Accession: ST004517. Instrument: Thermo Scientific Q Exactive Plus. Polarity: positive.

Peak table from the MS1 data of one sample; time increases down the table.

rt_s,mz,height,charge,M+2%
772,851.3957,2.5e6,1,-
772,614.4463,1.5e6,1,-
772,500.3600,9.8e5,2,-
772,522.3730,9.5e5,2,-
772,299.1486,6.9e5,-,-
772,525.3617,5.9e5,-,-
772,112.0177,3.1e6,-,-
772,110.5215,2.8e6,-,-
772,109.5214,9.7e5,-,-
772,478.3469,8.8e5,2,-
772,469.3306,8.3e5,2,-
772,184.9854,8.2e5,-,-
772,223.9882,7.9e5,-,-
772,90.5067,6.9e5,-,-
772,487.3410,5.6e5,-,-
773,139.9877,2.2e6,-,-
773,358.2768,1.0e6,-,-
773,456.3340,9.4e5,2,-
773,440.2760,7.1e5,-,-
773,327.3367,5.8e5,-,-
774,526.3579,1.1e6,1,-
774,415.3201,6.1e5,-,-
774,434.3213,5.5e5,2,-
774,435.3100,4.8e5,1,-
775,244.2270,3.3e6,-,-
775,312.1591,9.1e5,-,-
775,163.9903,1.5e6,-,-
776,227.2004,1.7e6,1,-
776,200.9954,9.1e5,-,-
776,159.9690,7.7e5,-,-
776,277.1796,6.2e5,-,-
776,692.4192,4.8e5,-,-
777,316.3207,2.2e6,1,-
777,341.3522,9.0e5,-,-
777,688.4828,7.8e5,1,-
777,256.2996,5.8e5,1,-
777,718.5297,5.6e5,1,-
777,406.3308,5.3e5,-,-
777,478.2921,5.1e5,-,-
778,193.1746,1.7e6,-,-
778,281.2471,1.1e6,-,-
778,299.2577,1.1e6,-,-
778,346.3311,8.5e5,-,-
778,317.2682,6.5e5,-,-
778,339.2504,5.4e5,-,-
778,529.3630,5.1e5,-,-
779,330.3362,3.5e6,1,-
779,440.2764,1.7e6,-,-
779,108.5173,6.0e5,-,-
779,520.3389,1.8e6,-,-
779,626.1858,1.5e6,-,-
779,631.1413,1.2e6,-,-
779,609.1591,1.0e6,-,-
779,372.2528,6.1e5,-,-
779,374.3623,5.7e5,-,-
779,485.3369,5.6e5,2,-
779,507.3496,5.3e5,2,-
780,657.4772,9.9e5,1,-
780,540.3726,9.4e5,1,-
780,375.2888,7.7e5,-,-
780,600.3942,6.6e5,1,-
780,679.4590,5.8e5,1,-
780,463.3239,5.6e5,2,-
780,382.0870,5.2e5,-,-
781,205.0169,1.1e6,-,-
781,138.9951,9.2e5,-,-
781,387.3249,4.6e5,-,-
782,401.3409,2.8e6,1,-
782,110.5215,2.0e6,-,-
782,383.3303,1.6e6,1,-
782,416.3549,1.3e6,1,-
782,526.3211,1.1e6,1,-
782,569.3881,1.0e6,1,-
782,111.5217,7.3e5,-,-
782,207.0173,5.5e5,-,-
782,393.2055,5.1e5,-,-
783,286.3101,2.1e6,1,-
783,487.3409,1.4e6,1,-
783,141.9832,8.3e5,-,-
783,591.3695,5.0e5,-,-
783,462.3420,1.4e6,-,-
783,617.4337,5.0e5,2,-
784,498.3264,3.3e6,1,-
784,314.3048,1.8e6,1,-
784,110.5216,1.8e6,-,-
784,595.4199,6.6e5,2,-
785,356.3517,1.5e6,1,-
785,299.2576,1.3e6,-,-
785,287.6328,1.2e6,-,-
785,573.4072,9.7e5,2,-
785,281.2472,9.3e5,-,-
785,339.2506,6.9e5,-,-
785,461.3253,5.6e5,-,-
785,443.3143,5.0e5,-,-
786,366.2845,3.1e6,-,-
786,542.3201,2.3e6,1,-
786,322.2584,1.6e6,-,-
786,87.3967,1.1e6,-,-
786,328.3201,9.5e5,-,-
786,349.2581,8.0e5,-,-
